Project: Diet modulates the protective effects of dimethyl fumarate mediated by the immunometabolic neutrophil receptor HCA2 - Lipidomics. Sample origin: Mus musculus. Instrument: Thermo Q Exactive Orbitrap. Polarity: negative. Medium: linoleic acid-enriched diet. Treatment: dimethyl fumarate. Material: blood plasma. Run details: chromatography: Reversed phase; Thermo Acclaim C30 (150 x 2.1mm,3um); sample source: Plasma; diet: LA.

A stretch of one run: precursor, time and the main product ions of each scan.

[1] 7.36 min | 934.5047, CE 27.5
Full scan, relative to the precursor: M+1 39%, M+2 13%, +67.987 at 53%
strong (>30%): 91.9717 91.9780 112.9872
medium (5-30%): 282.1674 381.1064 402.7991 438.3296 621.1823 638.6747

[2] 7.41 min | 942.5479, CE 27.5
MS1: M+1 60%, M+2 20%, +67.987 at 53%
strong (>30%): 112.9871
medium (5-30%): 91.9766 303.2322 472.6995 729.5817

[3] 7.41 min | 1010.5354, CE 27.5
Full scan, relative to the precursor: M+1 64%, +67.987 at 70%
strong (>30%): 112.9868
medium (5-30%): 91.9716 91.9777 266.0384 350.9437 548.9034 553.8311

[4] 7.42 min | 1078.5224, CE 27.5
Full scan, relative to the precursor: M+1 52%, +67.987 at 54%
strong (>30%): 91.9762 112.9871
medium (5-30%): 266.0766 338.8441 462.8923 677.5020 807.5782 839.8819 862.2961 918.5734

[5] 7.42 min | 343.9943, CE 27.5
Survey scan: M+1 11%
strong (>30%): 91.9751 103.9215 154.1236 256.0153 300.0065 302.6875 343.9984

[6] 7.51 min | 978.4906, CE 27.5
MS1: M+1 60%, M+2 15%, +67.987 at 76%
strong (>30%): 112.9872
medium (5-30%): 91.9733 129.1210 186.9947 218.0831 327.9637 782.8441

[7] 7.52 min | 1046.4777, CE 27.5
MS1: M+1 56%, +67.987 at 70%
strong (>30%): 91.9763 112.9870
medium (5-30%): 151.9339 163.8538 180.9737 193.9866 248.9610 297.7892 368.7127 370.7207 617.9123 864.3557 930.1093

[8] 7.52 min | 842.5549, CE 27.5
strong (>30%): 112.9870
medium (5-30%): 59.0136 91.9740 153.8702 255.2339 319.2265 480.3122 715.5576
weak (<5%): 61.9882 183.2069

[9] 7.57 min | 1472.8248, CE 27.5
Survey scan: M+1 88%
strong (>30%): 123.0915 277.1425 285.3399 306.0836 374.3792 469.3921 566.5807 645.5771 1215.4536 1472.8226

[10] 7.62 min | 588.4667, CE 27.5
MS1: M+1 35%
strong (>30%): 588.4672
weak (<5%): 66.0294 91.9747 164.0896 506.3892

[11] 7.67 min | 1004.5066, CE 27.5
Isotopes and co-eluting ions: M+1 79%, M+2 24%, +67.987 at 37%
strong (>30%): 91.9756 112.9871
medium (5-30%): 74.8987 92.9735 240.0751 246.1719 384.6665

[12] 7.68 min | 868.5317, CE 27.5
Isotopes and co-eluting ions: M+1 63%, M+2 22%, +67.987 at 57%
strong (>30%): 112.9872
medium (5-30%): 61.9883 91.9748 319.2260 331.0480 607.2051 823.6654

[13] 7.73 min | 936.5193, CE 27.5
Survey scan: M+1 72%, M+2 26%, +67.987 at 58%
strong (>30%): 91.9773 112.9871
medium (5-30%): 457.8306 547.2692

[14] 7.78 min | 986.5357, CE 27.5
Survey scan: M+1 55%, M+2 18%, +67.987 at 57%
strong (>30%): 112.9872
medium (5-30%): 91.9763
weak (<5%): 121.8547 137.0954 552.0624 562.5570

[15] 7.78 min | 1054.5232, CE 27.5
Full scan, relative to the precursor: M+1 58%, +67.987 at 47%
strong (>30%): 112.9871
medium (5-30%): 91.9728 91.9786 197.0235 202.0868 310.7681 342.2312 400.6771 533.7897 594.8173 619.6165

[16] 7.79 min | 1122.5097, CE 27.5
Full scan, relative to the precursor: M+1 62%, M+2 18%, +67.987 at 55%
strong (>30%): 91.9728 112.9870
medium (5-30%): 91.9789 139.8288 474.4167 491.8694 763.5707 859.3080

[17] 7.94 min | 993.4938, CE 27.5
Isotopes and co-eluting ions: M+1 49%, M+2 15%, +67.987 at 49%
strong (>30%): 255.2334 303.2333 857.5233
medium (5-30%): 91.9759 152.9970 192.9694 232.8952 238.9877 241.0130 297.0363 391.2271 553.2758 590.0281 779.6029

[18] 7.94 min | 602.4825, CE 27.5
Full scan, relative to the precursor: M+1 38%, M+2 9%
strong (>30%): 602.4829
weak (<5%): 66.9456 72.0187 91.9727 91.9789 113.9659 132.1239 284.9055 342.8436 535.2339

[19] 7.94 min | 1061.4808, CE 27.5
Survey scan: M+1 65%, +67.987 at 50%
strong (>30%): 91.9730 91.9795 857.5211
medium (5-30%): 241.0126 303.2322 330.9818 391.2265 414.7021 436.2158 440.2988 553.2768

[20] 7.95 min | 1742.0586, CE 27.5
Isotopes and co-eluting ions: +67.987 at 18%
strong (>30%): 241.0120 281.2487 303.2321 578.2154 578.3054 583.5256 630.1895 798.6299 857.5265 883.5367 1030.6271 1148.2867 1531.8679 1647.0360

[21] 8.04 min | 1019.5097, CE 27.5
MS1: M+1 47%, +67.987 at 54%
strong (>30%): 91.9729 91.9794 281.2489 303.2330 579.2929 883.5358
medium (5-30%): 145.9355 233.8552 241.0117 254.1863 417.2425 441.7007 589.8871 600.1459

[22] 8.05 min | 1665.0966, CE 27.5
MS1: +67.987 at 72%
strong (>30%): 241.0126 282.2504 303.2332 406.9984 458.3508 669.0129 694.6553 883.5318 884.5402 1573.7484
medium (5-30%): 219.5047 232.0311 246.1093 377.8943

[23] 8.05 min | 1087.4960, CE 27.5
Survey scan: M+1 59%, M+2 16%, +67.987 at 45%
strong (>30%): 91.9766 303.2337 883.5377
medium (5-30%): 231.7663 280.2931 281.2478 466.1363 643.9625 698.5359

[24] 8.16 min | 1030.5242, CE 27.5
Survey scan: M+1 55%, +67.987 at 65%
strong (>30%): 91.9742 112.9871
medium (5-30%): 110.9855 460.9891 465.1782 492.5078

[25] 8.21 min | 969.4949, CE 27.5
strong (>30%): 91.9737
medium (5-30%): 91.9799 156.0890 220.1931 322.1206 340.0088 362.2485 833.5126 940.2279

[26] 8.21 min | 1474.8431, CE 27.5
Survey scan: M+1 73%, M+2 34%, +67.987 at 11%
strong (>30%): 306.0840 1170.3969 1474.8358
medium (5-30%): 101.9231

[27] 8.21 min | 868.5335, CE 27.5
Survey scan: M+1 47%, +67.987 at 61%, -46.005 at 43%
strong (>30%): 112.9870
medium (5-30%): 91.9762
weak (<5%): 75.9183 153.0520 177.0316

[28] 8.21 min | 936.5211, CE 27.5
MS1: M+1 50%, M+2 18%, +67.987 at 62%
strong (>30%): 112.9872
medium (5-30%): 91.9722 91.9781 104.8881 156.0222 158.9613 466.4767
weak (<5%): 183.9354 325.2925

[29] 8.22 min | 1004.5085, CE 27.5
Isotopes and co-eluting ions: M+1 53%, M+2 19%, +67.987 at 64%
strong (>30%): 91.9758 112.9873
medium (5-30%): 180.9737 367.8687 388.9936

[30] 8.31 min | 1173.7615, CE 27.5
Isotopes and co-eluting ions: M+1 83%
strong (>30%): 1173.7628
medium (5-30%): 91.9735 257.1544
weak (<5%): 98.8945 164.8851 296.0130 459.2382 896.3486

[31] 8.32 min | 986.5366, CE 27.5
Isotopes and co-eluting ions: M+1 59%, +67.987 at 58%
strong (>30%): 91.9765 112.9872
medium (5-30%): 74.9597 89.6882 116.7831 141.4127

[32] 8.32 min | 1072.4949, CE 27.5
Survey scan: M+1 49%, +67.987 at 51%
strong (>30%): 91.9745 112.9869
medium (5-30%): 97.9069 192.7756 359.6846 925.4668 947.3701

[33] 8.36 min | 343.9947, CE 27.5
strong (>30%): 91.9738 300.0053 335.1381 343.9948

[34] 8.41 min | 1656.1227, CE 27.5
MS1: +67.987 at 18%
strong (>30%): 255.2335 283.2433 327.2332 790.5397 791.5452
medium (5-30%): 224.0703 256.2383 284.2466 328.2366 480.3087 481.3126
weak (<5%): 168.0434 229.1964

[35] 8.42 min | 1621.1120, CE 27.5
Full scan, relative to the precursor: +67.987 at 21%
strong (>30%): 112.9871 687.5443
medium (5-30%): 118.1221 127.5777 141.4736 150.0286 168.0442 383.9939 413.3194 799.5451 844.5687 1038.6810

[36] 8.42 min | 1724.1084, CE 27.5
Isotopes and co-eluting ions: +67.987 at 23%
strong (>30%): 126.7486 136.6969 138.2290 294.8845 407.4166 736.6783 851.1544

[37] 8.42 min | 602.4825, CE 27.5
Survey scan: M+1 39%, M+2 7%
strong (>30%): 602.4830
medium (5-30%): 66.9455
weak (<5%): 51.9388 66.9417 73.0624 73.0948 91.9777 91.9959 154.0522

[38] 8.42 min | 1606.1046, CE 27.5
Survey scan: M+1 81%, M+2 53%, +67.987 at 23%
strong (>30%): 255.2343 277.2167 304.4550 327.2331 444.0732 707.1194 733.0896 976.6268 1006.8400
medium (5-30%): 154.0399 197.2418 208.9858 211.3478 234.4518

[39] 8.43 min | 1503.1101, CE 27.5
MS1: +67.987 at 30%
strong (>30%): 687.5444
medium (5-30%): 118.1889 168.0451 180.4164 191.0063 200.2413 211.7990 277.2167 278.9725 523.5394

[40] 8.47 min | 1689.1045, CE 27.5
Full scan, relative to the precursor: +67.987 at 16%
strong (>30%): 158.9234 226.1017 248.5189 339.3153 385.6250 558.6128 669.1094 844.8459 1239.1090 1247.7593 1499.5514

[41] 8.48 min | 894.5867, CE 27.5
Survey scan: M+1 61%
strong (>30%): 89.0251
medium (5-30%): 66.9992 69.9276 89.0202 89.9557 91.1157 91.9726 91.9787 112.9869 147.1414 279.9755 327.2353 438.2565 731.3432

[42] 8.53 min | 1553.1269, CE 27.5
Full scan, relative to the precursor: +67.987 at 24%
strong (>30%): 687.5453 688.5484
medium (5-30%): 168.0442 255.2336
weak (<5%): 327.2334

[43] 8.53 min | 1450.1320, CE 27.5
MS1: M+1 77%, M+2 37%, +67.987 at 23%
strong (>30%): 687.5459
medium (5-30%): 168.0442

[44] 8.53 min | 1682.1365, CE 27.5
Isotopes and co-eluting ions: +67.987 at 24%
strong (>30%): 255.2335 281.2489 283.2429 327.2329
medium (5-30%): 303.2341 348.0762 412.5040 516.8298 615.6045 762.6368 777.3365 790.5408 816.5629 928.7714

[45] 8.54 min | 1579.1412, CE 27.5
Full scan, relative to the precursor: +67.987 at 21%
strong (>30%): 687.5455
medium (5-30%): 168.0437
weak (<5%): 281.2489 327.2336 816.5562

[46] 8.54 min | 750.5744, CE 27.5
strong (>30%): 227.2023 255.2333
medium (5-30%): 168.0441 690.5149

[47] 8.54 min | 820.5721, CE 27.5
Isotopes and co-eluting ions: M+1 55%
strong (>30%): 91.9720 91.9785 255.2344 271.2283 281.2492 297.2435
medium (5-30%): 59.0137 136.8999 224.0688 235.0703 300.9080 350.2390 480.3124 559.8436

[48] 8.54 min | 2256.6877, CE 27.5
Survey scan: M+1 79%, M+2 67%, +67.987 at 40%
strong (>30%): 687.5460
medium (5-30%): 168.0444 280.4971 387.7620 688.5576 1423.9365
weak (<5%): 242.9906

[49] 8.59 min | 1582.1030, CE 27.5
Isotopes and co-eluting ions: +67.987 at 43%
strong (>30%): 227.2028 255.2336 281.2488 327.2318 570.1602
medium (5-30%): 112.4771 219.1230

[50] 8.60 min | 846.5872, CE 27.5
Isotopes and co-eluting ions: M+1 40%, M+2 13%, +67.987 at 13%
strong (>30%): 279.2329 299.2599
medium (5-30%): 59.0136 90.1117 91.9721 91.9780 114.1497 140.9170 297.2445 388.0858 483.1948 678.7582

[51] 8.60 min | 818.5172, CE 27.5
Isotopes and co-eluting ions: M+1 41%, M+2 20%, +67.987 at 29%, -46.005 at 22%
strong (>30%): 91.9721 91.9787 112.9872
medium (5-30%): 91.0672 225.7557 523.0911 696.6304

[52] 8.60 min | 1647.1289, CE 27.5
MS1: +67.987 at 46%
strong (>30%): 262.8383 373.4609 393.0625 687.5474 1636.7941

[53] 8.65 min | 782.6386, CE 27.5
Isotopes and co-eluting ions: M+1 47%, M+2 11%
strong (>30%): 168.0442 722.6172
medium (5-30%): 78.9594

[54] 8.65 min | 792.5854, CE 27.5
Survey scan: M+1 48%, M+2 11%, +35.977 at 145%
strong (>30%): 792.5803
medium (5-30%): 64.8950 91.9770 107.0805 255.2332 256.2368 279.2329 283.2449 303.2337 305.2483 328.2389 360.2663 449.7837 733.1863

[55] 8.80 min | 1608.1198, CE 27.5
strong (>30%): 255.2335 303.2333 766.5401
medium (5-30%): 259.2433 480.3102

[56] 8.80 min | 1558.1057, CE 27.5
strong (>30%): 253.2177 255.2332 303.2331 716.5229
medium (5-30%): 168.0440 227.2030 254.2222 256.2362 281.2488 304.2362 480.3111 717.5266 766.5371 767.5468

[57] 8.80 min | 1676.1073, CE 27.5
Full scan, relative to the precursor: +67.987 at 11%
strong (>30%): 255.2319 303.2328 766.5436 1188.6875 1372.6571 1396.7854
medium (5-30%): 235.8183

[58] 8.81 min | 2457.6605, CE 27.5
strong (>30%): 255.2327 303.2326 673.6048 766.5447 1042.6870 1181.9609 1196.4690 1252.8262 1623.4789 1852.4514 2387.0532 2389.4087
medium (5-30%): 300.1898 302.1556

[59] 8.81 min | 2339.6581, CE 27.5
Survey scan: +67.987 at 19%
strong (>30%): 253.2178 255.2330 303.2331 766.5385
medium (5-30%): 281.2497 304.2371 480.3096 714.5693 716.5229 767.5452 1227.1971 1236.3781 1359.2657 1439.6499

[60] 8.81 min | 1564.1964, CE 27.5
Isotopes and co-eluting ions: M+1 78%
strong (>30%): 722.6140
medium (5-30%): 168.0446 214.7745 236.8314 237.1305 237.2459 241.9052 301.3355 355.5018 616.6544 798.7617 942.9174 1401.9056 1402.2791

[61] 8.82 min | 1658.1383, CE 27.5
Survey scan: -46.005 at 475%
strong (>30%): 165.2446 235.0010 303.2317 1197.5193

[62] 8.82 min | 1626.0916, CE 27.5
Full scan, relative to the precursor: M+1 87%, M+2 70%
strong (>30%): 112.9868 114.6157 125.0164 127.2398 151.8721 184.3746 255.2311 264.0663 273.2979 303.2343 349.5336 412.1733 1207.3589

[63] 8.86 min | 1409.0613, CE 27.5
strong (>30%): 303.2335 627.5015 628.4999
medium (5-30%): 255.2337 256.2405 304.2363 350.0411 469.6826 766.5362 767.5485 945.7087

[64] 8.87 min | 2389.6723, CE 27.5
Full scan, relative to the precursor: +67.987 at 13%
strong (>30%): 255.2334 303.2331 766.5405
medium (5-30%): 259.2429 304.2361 480.3089 767.5420

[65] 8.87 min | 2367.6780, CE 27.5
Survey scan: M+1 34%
strong (>30%): 255.2336 281.2485 303.2336 766.5389
medium (5-30%): 253.2180 282.2512 304.2370 480.3102 679.4236 742.5370 743.5491 767.5458 1259.6312 1438.1993

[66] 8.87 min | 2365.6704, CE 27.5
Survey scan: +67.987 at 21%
strong (>30%): 255.2330 303.2336
medium (5-30%): 190.6220 190.8638 228.9749 253.2174 281.2498 667.0359 766.5349 1175.3474

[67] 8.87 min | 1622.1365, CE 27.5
strong (>30%): 255.2328 303.2331
medium (5-30%): 126.0713 169.5158 304.2370 501.8900 504.7561 890.8426 1008.0300 1275.3722

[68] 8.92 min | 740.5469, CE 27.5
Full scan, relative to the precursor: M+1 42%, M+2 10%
strong (>30%): 241.2178 288.2927
medium (5-30%): 152.9969 740.5463

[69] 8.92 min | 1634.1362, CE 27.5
strong (>30%): 303.2333
medium (5-30%): 255.2334 259.2432 281.2491 304.2369 766.5390 767.5430 792.5592 793.5567
weak (<5%): 282.2528 480.3087

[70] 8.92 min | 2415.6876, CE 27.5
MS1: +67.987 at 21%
strong (>30%): 303.2331 766.5404
medium (5-30%): 255.2333 259.2437 281.2494 304.2361 480.3082 767.5441 792.5575

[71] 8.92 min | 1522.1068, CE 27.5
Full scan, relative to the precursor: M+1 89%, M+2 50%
strong (>30%): 241.2180 288.2927 740.5468
medium (5-30%): 152.9971
weak (<5%): 287.2871 377.2104

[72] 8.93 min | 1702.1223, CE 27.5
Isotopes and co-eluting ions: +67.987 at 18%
strong (>30%): 234.1530 303.2323 317.3967 451.6725 599.4343 1121.6393 1144.5956 1570.6565
medium (5-30%): 126.9707 141.0401 171.9774

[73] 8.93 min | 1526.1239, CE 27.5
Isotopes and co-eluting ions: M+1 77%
strong (>30%): 255.2324 303.2318 766.5443
medium (5-30%): 144.5673 161.1343 172.9825 351.3500 510.8927 523.3311 691.7893 1091.0447

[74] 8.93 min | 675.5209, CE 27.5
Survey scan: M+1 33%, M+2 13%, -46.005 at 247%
strong (>30%): 91.9772 279.2131 331.7837
medium (5-30%): 53.9700 148.0806 156.0273 281.2695 390.1765

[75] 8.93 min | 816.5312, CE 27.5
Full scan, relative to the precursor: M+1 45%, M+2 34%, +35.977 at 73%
strong (>30%): 91.9771 255.2335 281.2480 303.2334
medium (5-30%): 94.8895 168.0444 253.2170 379.8374
weak (<5%): 61.0429 68.8802

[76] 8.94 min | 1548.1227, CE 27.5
strong (>30%): 241.2171 288.2927 740.5491
medium (5-30%): 109.2864 152.1351 203.1187 229.9231 278.2994 409.6727 499.9790 967.9046

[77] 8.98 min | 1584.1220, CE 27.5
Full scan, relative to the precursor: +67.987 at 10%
strong (>30%): 255.2333 279.2331 303.2332
medium (5-30%): 168.0439 253.2172 256.2368 280.2365 281.2486 304.2363 480.3103 742.5406 743.5452 766.5423 767.5427

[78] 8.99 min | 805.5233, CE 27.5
strong (>30%): 256.2371 279.2331 280.2365 281.2395
medium (5-30%): 91.9753 168.0447 255.2334 257.2396 258.2416 282.2430 283.2516 327.2325 328.2349 745.5536

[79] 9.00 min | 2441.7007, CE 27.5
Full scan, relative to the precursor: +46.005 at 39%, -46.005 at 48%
strong (>30%): 228.3221 249.0478 270.7693 303.2311 458.6594 477.3493 525.6072 552.6467 1060.4703 1639.1786 1646.5120 1744.6234

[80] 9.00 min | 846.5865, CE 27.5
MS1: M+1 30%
strong (>30%): 89.0251
medium (5-30%): 91.9729 91.9789 255.2329 279.2323 299.2580
weak (<5%): 170.9187 295.2281 511.3507

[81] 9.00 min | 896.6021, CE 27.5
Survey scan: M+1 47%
strong (>30%): 89.0253 91.9743
medium (5-30%): 86.8729 86.9847 112.9873 370.3064 405.7335 445.5074 450.8007 812.8308

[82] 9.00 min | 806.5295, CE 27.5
strong (>30%): 279.2327 280.2367 281.2398
medium (5-30%): 91.9739 168.0451 255.2345 256.2366 257.2399 282.2433 283.2429 327.2346 746.5470

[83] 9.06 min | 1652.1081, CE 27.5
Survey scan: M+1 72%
strong (>30%): 160.7574 191.2590 494.3709 583.1644 666.5396 727.0237 787.1071 1449.6608 1511.2910

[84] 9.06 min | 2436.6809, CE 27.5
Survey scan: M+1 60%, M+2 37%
strong (>30%): 170.6655 199.5939 216.5740 284.6437 316.2793 489.9756 502.9629 637.6805 752.3768 1452.7324 1946.5424

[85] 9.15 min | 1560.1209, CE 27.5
strong (>30%): 255.2334 279.2332 742.5405
medium (5-30%): 480.3104

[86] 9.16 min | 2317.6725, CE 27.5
strong (>30%): 255.2333 279.2331 742.5407
medium (5-30%): 280.2368 480.3090 743.5453

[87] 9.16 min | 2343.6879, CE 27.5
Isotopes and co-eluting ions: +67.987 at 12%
strong (>30%): 279.2331 742.5403
medium (5-30%): 255.2333 280.2367 281.2484 743.5408 768.5547
weak (<5%): 480.3092

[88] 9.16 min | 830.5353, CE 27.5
strong (>30%): 279.2330 280.2364 281.2445 282.2521
medium (5-30%): 91.9742 168.0444 283.2481 327.2332 520.3041 770.5630
weak (<5%): 224.0705

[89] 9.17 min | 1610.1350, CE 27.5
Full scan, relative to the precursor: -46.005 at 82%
strong (>30%): 255.2327 279.2329 281.2483 303.2333
medium (5-30%): 139.9151 480.3100 506.3256 742.5389 766.5434 792.5524 851.2946 1046.6313 1226.7317 1548.5905

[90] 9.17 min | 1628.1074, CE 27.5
strong (>30%): 112.9871 279.2325
medium (5-30%): 142.4183 145.1613 146.5504 153.5332 171.7555 187.2346 201.7497 255.2324 280.2365 668.5399 881.1030 1512.6163

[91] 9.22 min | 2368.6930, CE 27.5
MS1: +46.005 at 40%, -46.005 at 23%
strong (>30%): 279.2331
medium (5-30%): 255.2333 280.2339 281.2493 293.3219 303.2326 507.9693 629.2106 742.5413 743.5431 768.5576 863.6722
weak (<5%): 254.2792 395.5304
